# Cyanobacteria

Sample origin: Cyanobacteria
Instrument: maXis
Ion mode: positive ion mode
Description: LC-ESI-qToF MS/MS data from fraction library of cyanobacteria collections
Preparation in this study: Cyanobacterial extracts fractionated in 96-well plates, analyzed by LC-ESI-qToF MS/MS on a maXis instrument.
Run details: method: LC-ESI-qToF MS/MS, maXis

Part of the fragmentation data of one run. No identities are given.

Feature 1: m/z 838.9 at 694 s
M [5-20%] | 91.0, 118.2, 210.4, 227.0, 228.0, 294.9, 299.3, 353.8, 363.9, 425.1, 466.9, 494.8, 498.9, 500.9, 541.9, 564.9, 566.9, 698.5, 703.9, 704.9, 770.9, 838.8
S [>20%] | 159.0, 227.0, 362.9, 430.9, 634.9, 702.9

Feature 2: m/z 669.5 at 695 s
M [5-20%] | 159.0, 181.1, 227.9, 231.0, 283.3, 294.9, 311.3, 336.9, 363.9, 395.0, 402.0, 406.5, 410.4, 434.9, 437.2, 463.0, 498.9, 584.9, 584.9, 634.9, 665.6, 667.0, 669.3, 669.7
S [>20%] | 227.0, 362.9, 430.9, 669.5

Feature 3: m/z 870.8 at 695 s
M [5-20%] | 101.5, 145.0, 217.1, 241.1, 244.0, 336.9, 445.3, 460.9, 494.3, 499.0, 515.9, 558.9, 568.9, 587.2, 603.4, 670.2, 702.9, 743.4, 764.7, 784.5, 811.7, 868.6
S [>20%] | 159.0, 227.0, 362.9, 430.9, 498.9, 566.9

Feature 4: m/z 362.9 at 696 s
W [<5%] | 62.2, 91.0, 119.9, 182.9, 229.0, 239.1, 319.1, 343.2, 360.2, 361.2
M [5-20%] | 228.0, 361.2, 362.7, 363.2
S [>20%] | 159.0, 227.0

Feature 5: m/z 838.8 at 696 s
W [<5%] | 473.9, 507.1
M [5-20%] | 159.0, 160.0, 193.6, 228.0, 291.2, 294.9, 315.2, 326.9, 362.9, 363.9, 431.9, 432.9, 498.9, 541.3, 634.9, 639.0, 699.0, 704.9, 706.9, 770.8, 770.9
S [>20%] | 227.0, 430.9, 566.9, 702.9, 703.9

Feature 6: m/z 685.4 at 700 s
W [<5%] | 173.2, 202.2, 214.2, 257.0, 294.9, 329.3, 338.1, 344.9, 346.8, 362.9, 407.3, 430.6, 430.9, 431.9, 447.9, 479.1, 498.9, 522.6, 530.4, 554.4, 587.3, 620.0, 662.7, 664.5, 682.8, 683.4
M [5-20%] | 226.9
S [>20%] | 685.4

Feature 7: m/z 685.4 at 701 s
W [<5%] | 159.0, 227.0, 362.9, 498.9, 664.5, 683.5, 685.3, 685.3, 685.6
S [>20%] | 685.4

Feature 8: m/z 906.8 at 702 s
W [<5%] | 200.9, 226.9, 228.0, 438.9, 466.7, 498.9, 502.9, 602.2
M [5-20%] | 159.0, 229.0, 242.2, 292.3, 293.0, 295.9, 362.9, 362.9, 363.9, 430.9, 465.3, 498.9, 499.9, 566.9, 606.3, 702.9, 770.9, 771.9
S [>20%] | 227.0, 634.9

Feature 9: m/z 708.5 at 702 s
M [5-20%] | 159.0, 229.0, 323.3, 325.8, 353.1, 362.9, 371.2, 381.2, 434.4, 439.2, 440.2, 497.3, 553.3, 608.4, 609.4, 665.5, 705.5, 705.8, 706.5
S [>20%] | 227.0, 495.3, 496.3, 551.3, 552.3, 607.4, 663.4, 664.5, 708.5

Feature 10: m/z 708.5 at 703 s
M [5-20%] | 108.0, 227.0, 284.0, 324.0, 338.0, 371.2, 430.9, 436.9, 439.2, 440.2, 445.4, 495.3, 553.4, 566.9, 608.4, 665.5, 702.9, 705.5, 708.7
S [>20%] | 495.3, 496.3, 497.3, 551.3, 552.3, 607.4, 663.5, 664.5, 708.5

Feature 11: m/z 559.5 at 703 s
W [<5%] | 306.9, 317.2, 329.3, 356.9, 385.6, 493.0, 502.3, 519.3, 523.5, 524.4, 533.6, 557.6
M [5-20%] | 133.0, 216.9, 227.0, 358.2, 360.2, 362.9, 404.8, 466.0, 499.4, 505.0, 529.8, 556.6, 557.4, 559.4, 559.6
S [>20%] | 559.5

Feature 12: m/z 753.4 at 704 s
M [5-20%] | 159.0, 202.0, 227.0, 229.0, 294.9, 362.9, 363.9, 368.8, 405.3, 419.2, 424.3, 496.3, 512.0, 589.1, 634.9, 656.4, 685.5, 687.4, 702.9, 709.4, 711.4, 712.4, 735.9, 751.0, 753.4
S [>20%] | 685.4, 686.4, 710.4

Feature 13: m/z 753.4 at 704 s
M [5-20%] | 92.7, 174.0, 175.0, 175.9, 204.8, 226.5, 226.9, 227.5, 237.2, 242.9, 424.3, 457.2, 462.9, 495.3, 669.9, 682.7, 687.4, 709.4, 710.4, 711.4, 712.4, 719.0, 750.5, 751.5, 751.6, 753.4
S [>20%] | 685.4, 686.4

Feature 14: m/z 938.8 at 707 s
M [5-20%] | 146.1, 159.0, 228.0, 243.1, 251.2, 294.9, 296.7, 321.2, 359.3, 385.1, 430.9, 456.8, 566.9, 575.1, 668.8, 685.4, 702.9, 770.8, 792.9, 804.9, 834.4, 873.0, 896.8, 936.6
S [>20%] | 227.0, 277.2, 362.9, 634.9

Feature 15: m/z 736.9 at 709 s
M [5-20%] | 134.0, 227.0, 270.1, 336.9, 340.2, 363.9, 364.9, 431.9, 439.2, 472.9, 498.9, 500.9, 553.4, 566.9, 568.9, 601.5, 605.4, 608.9, 661.9, 669.2, 732.9, 734.8, 736.5, 736.6
S [>20%] | 159.0, 227.0, 362.9, 430.9

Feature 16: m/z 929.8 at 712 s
M [5-20%] | 133.0, 203.2, 227.0, 228.0, 281.2, 296.9, 311.0, 314.0, 318.9, 343.2, 352.9, 354.9, 362.9, 430.9, 430.9, 481.1, 495.6, 524.8, 526.4, 542.8, 551.4, 650.6, 694.8, 720.8, 926.8, 927.7
S [>20%] | 279.2, 929.8

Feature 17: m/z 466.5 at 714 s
W [<5%] | 104.9, 160.0, 214.3, 226.9, 242.3, 243.3, 243.5, 248.0, 260.0, 266.0, 271.1, 287.3, 295.9, 352.8, 362.9, 383.3, 385.3, 419.0, 429.4, 463.3, 463.8, 464.3, 464.6, 466.3, 466.4, 466.7
M [5-20%] | 159.0
S [>20%] | 466.5

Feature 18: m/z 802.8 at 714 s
M [5-20%] | 91.0, 137.1, 146.1, 146.2, 159.0, 205.1, 228.0, 229.0, 234.5, 243.9, 271.0, 341.4, 363.9, 395.0, 403.0, 502.9, 523.3, 530.9, 566.9, 635.9, 664.8, 770.8, 802.7
S [>20%] | 227.0, 362.9, 430.9, 498.9, 634.9

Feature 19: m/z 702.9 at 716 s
M [5-20%] | 99.2, 149.6, 161.0, 228.0, 294.9, 326.2, 358.1, 363.9, 364.9, 366.9, 406.4, 431.0, 431.9, 432.9, 495.6, 499.9, 537.9, 566.9, 572.9, 686.7, 699.0, 700.0, 702.9
S [>20%] | 159.0, 227.0, 362.9, 430.9, 498.9

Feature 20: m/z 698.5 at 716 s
M [5-20%] | 135.1, 146.1, 193.1, 235.1, 277.2, 312.3, 327.0, 352.9, 360.3, 422.9, 424.9, 425.1, 498.9, 540.9, 551.5, 556.8, 561.1, 629.1, 634.9, 696.7, 698.6, 698.6
S [>20%] | 159.0, 227.0, 362.9, 430.9, 566.9, 698.5

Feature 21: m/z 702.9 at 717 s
W [<5%] | 153.2, 194.1, 216.9, 388.9, 431.9, 432.9, 461.4, 518.3, 574.2, 589.4, 659.5, 670.4, 699.0
M [5-20%] | 161.0, 228.0, 228.4, 229.0, 294.9, 362.9, 498.9, 499.9, 567.9, 634.9, 672.9
S [>20%] | 159.0, 227.0, 430.9, 566.9

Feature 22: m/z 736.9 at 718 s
M [5-20%] | 135.1, 156.0, 159.0, 221.1, 223.1, 227.0, 227.9, 271.0, 294.9, 365.2, 395.2, 411.2, 431.9, 468.8, 492.3, 498.9, 500.1, 523.6, 566.9, 600.4, 699.0, 700.0, 734.8, 736.6, 737.0
S [>20%] | 227.0, 362.9, 430.9

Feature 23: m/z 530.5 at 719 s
W [<5%] | 56.6, 162.9, 188.1, 189.0, 210.1, 232.1, 252.9, 294.9, 297.0, 319.2, 331.2, 366.9, 385.0, 431.0, 462.8, 498.8, 527.4, 528.5, 530.6
M [5-20%] | 159.0, 228.0, 362.9, 430.9, 496.8, 498.9, 528.6
S [>20%] | 227.0, 530.5

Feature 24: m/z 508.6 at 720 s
W [<5%] | 60.5, 91.0, 109.1, 126.7, 159.0, 195.7, 206.1, 214.2, 252.9, 257.3, 270.3, 296.3, 301.2, 326.3, 408.3, 410.2, 429.3, 439.2, 439.2, 464.7, 505.3, 505.3, 505.5, 506.5, 508.7
M [5-20%] | 256.3, 284.3
S [>20%] | 508.5

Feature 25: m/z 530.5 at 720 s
W [<5%] | 329.2, 392.2, 419.4, 528.7, 530.4
M [5-20%] | 91.0, 156.6, 159.0, 228.0, 282.3, 364.9, 372.3, 397.2, 430.9, 461.5, 464.3, 465.2, 477.5, 492.5, 495.3, 497.3, 498.0, 528.5
S [>20%] | 227.0, 530.5

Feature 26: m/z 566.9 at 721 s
W [<5%] | 78.9, 189.2, 218.2, 347.5, 387.8, 413.4, 522.6, 530.5, 563.9, 564.3, 565.4, 566.9, 567.3
M [5-20%] | 228.0, 363.9, 364.9, 464.5, 466.5, 498.9, 510.6, 564.6, 566.6
S [>20%] | 159.0, 227.0, 294.9, 362.9, 430.9, 566.6

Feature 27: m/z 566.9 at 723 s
M [5-20%] | 74.7, 91.0, 156.7, 170.3, 180.8, 226.3, 242.3, 245.7, 254.3, 268.3, 284.3, 295.9, 341.2, 352.6, 363.9, 375.9, 496.9, 498.9, 510.6, 520.6, 564.6, 566.6, 567.3
S [>20%] | 159.0, 226.9, 294.9, 362.9, 430.9

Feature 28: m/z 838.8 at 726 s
M [5-20%] | 131.6, 144.8, 155.4, 157.0, 159.0, 216.9, 228.0, 242.9, 293.0, 294.9, 320.2, 362.9, 364.9, 431.9, 537.9, 567.9, 601.2, 608.9, 635.9, 653.4, 770.9, 838.8
S [>20%] | 227.0, 430.9, 498.9, 566.9, 634.9, 702.9

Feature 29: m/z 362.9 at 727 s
W [<5%] | 49.8, 89.7, 108.2, 295.1, 317.2
M [5-20%] | 74.8, 93.5, 115.4, 122.0, 127.2, 127.8, 134.0, 169.6, 177.0, 204.3, 205.5, 218.0, 228.0, 235.1, 238.5, 299.2, 361.2, 361.2, 363.2, 363.3, 363.3
S [>20%] | 159.0, 227.0

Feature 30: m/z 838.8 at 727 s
W [<5%] | 92.4, 99.6, 144.7, 175.1, 259.9, 432.9, 490.9, 553.4, 564.5, 823.8
M [5-20%] | 159.0, 201.0, 228.0, 252.7, 294.9, 430.9, 498.9, 634.9, 635.9, 703.9, 704.9, 756.5, 770.9, 838.6
S [>20%] | 227.0, 362.9, 566.9, 702.9

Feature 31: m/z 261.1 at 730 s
M [5-20%] | 78.9, 106.0, 117.0, 121.4, 172.3, 177.6, 181.0, 192.5, 201.9, 202.1, 258.3, 259.0, 259.1, 259.2, 261.0
S [>20%] | 261.1

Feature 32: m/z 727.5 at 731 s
W [<5%] | 185.1, 200.9, 704.4, 725.1
M [5-20%] | 159.0, 226.9, 687.4, 688.5, 727.5
S [>20%] | 685.4, 686.4

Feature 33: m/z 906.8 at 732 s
M [5-20%] | 159.0, 216.9, 227.0, 228.0, 294.9, 401.2, 500.9, 510.1, 521.2, 567.9, 634.9, 636.9, 702.9, 703.9, 704.9, 772.9, 829.7, 838.8, 868.8, 903.6, 904.6, 906.8
S [>20%] | 227.0, 362.9, 430.9, 498.9, 566.9, 770.9

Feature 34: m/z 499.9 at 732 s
W [<5%] | 89.5, 122.1, 141.1, 160.0, 171.5, 182.9, 184.9, 226.8, 295.0, 298.9, 331.5, 367.1, 431.9, 458.0, 458.7, 484.5, 496.3, 496.9, 497.8, 500.3
M [5-20%] | 91.0, 159.0, 228.0, 294.9, 430.9, 496.6
S [>20%] | 227.0, 362.9

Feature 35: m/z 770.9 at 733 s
W [<5%] | 268.0, 309.6, 336.9, 418.3, 432.0, 437.2, 470.9, 496.6, 567.9, 704.9, 770.8
M [5-20%] | 159.0, 263.1, 294.9, 431.9, 465.2, 499.9, 500.9, 509.5, 509.8, 702.9, 770.8
S [>20%] | 227.0, 362.9, 430.9, 498.9, 566.9, 634.9

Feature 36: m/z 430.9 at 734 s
W [<5%] | 84.3, 294.9, 362.9, 429.3, 431.2
M [5-20%] | 159.0, 228.0
S [>20%] | 227.0

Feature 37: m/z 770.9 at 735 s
W [<5%] | 432.9, 502.9, 672.6
M [5-20%] | 228.0, 242.9, 256.1, 263.1, 294.9, 401.9, 405.3, 431.9, 499.9, 501.9, 524.8, 567.9, 634.9, 635.9, 635.9, 670.5, 767.5, 767.7, 770.9
S [>20%] | 159.0, 227.0, 362.9, 430.9, 498.9, 566.9

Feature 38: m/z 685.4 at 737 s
W [<5%] | 112.9, 163.2, 200.9, 219.1, 227.0, 228.0, 233.9, 313.1, 343.5, 380.9, 420.9, 430.9, 448.9, 463.2, 465.3, 482.9, 498.9, 515.9, 627.9, 654.0, 678.3, 682.4, 683.7, 685.5
M [5-20%] | 362.9, 446.9, 683.4
S [>20%] | 685.4

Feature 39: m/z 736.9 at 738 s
M [5-20%] | 102.0, 204.0, 272.2, 297.7, 298.1, 326.9, 371.2, 396.9, 420.9, 437.2, 466.2, 472.9, 481.3, 505.3, 535.3, 574.6, 601.2, 659.6, 706.1, 732.8, 734.6, 736.8, 736.9
S [>20%] | 159.0, 227.0, 362.9, 430.9, 498.9

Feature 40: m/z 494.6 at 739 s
W [<5%] | 71.4, 91.0, 94.1, 124.1, 159.0, 213.9, 242.3, 270.3, 294.9, 299.8, 315.1, 318.8, 362.9, 389.4, 420.9, 429.2, 430.9, 465.2, 469.9, 471.8, 489.9, 492.4, 492.5, 494.2, 494.4, 494.6
M [5-20%] | 227.0
S [>20%] | 494.6

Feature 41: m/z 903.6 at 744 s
M [5-20%] | 91.0, 218.9, 294.9, 352.9, 358.9, 363.9, 394.2, 431.9, 452.5, 498.9, 507.8, 520.2, 566.9, 567.7, 576.3, 635.9, 661.3, 770.8, 771.8, 833.5, 837.8, 838.8, 903.6
S [>20%] | 227.0, 362.9, 430.9, 634.9, 702.9

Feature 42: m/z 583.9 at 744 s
S [>20%] | 108.0, 159.0, 227.0, 235.1, 243.9, 254.3, 282.3, 283.3, 294.9, 311.9, 371.2, 379.9, 381.0, 447.9, 450.1, 472.9, 486.4, 494.6, 536.6, 537.6, 548.8, 553.4, 580.4, 580.6, 581.6, 583.6, 583.7, 583.9

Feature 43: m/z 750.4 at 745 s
M [5-20%] | 227.0, 227.9, 251.1, 294.9, 362.9, 454.0, 537.5, 566.9, 613.1, 682.8, 694.4, 695.3, 708.5, 710.4, 711.5, 720.9, 746.1, 746.5, 746.9, 748.8, 748.9, 750.4
S [>20%] | 159.0, 709.4, 710.4, 711.4, 712.4, 747.8

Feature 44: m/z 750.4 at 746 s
W [<5%] | 135.0, 362.9, 430.9, 465.2, 474.9, 487.2, 494.6, 648.7, 695.3, 695.4, 710.8, 711.5, 712.5, 713.4, 746.5
M [5-20%] | 63.7, 159.0, 227.0, 294.9, 447.9, 448.2, 712.4, 746.8, 747.9, 750.4
S [>20%] | 709.4, 710.4, 711.4

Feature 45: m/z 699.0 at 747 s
W [<5%] | 168.9, 235.1, 242.9, 254.9, 348.1, 364.9, 498.1, 561.3, 566.9, 632.6, 697.5, 699.0
M [5-20%] | 159.0, 201.0, 266.0, 295.0, 311.3, 334.1, 362.9, 498.9, 559.5, 633.1, 634.9, 662.7, 696.7
S [>20%] | 227.0, 430.9, 566.9

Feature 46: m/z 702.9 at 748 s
W [<5%] | 45.4, 116.7, 122.5, 161.5, 227.4, 243.9, 260.9, 264.4, 280.7, 319.0, 368.9, 431.2, 499.9, 565.1, 646.4, 699.0, 700.0, 702.9
M [5-20%] | 158.9, 362.9, 431.9, 432.9, 566.9, 634.9
S [>20%] | 159.0, 226.9, 430.9, 498.9
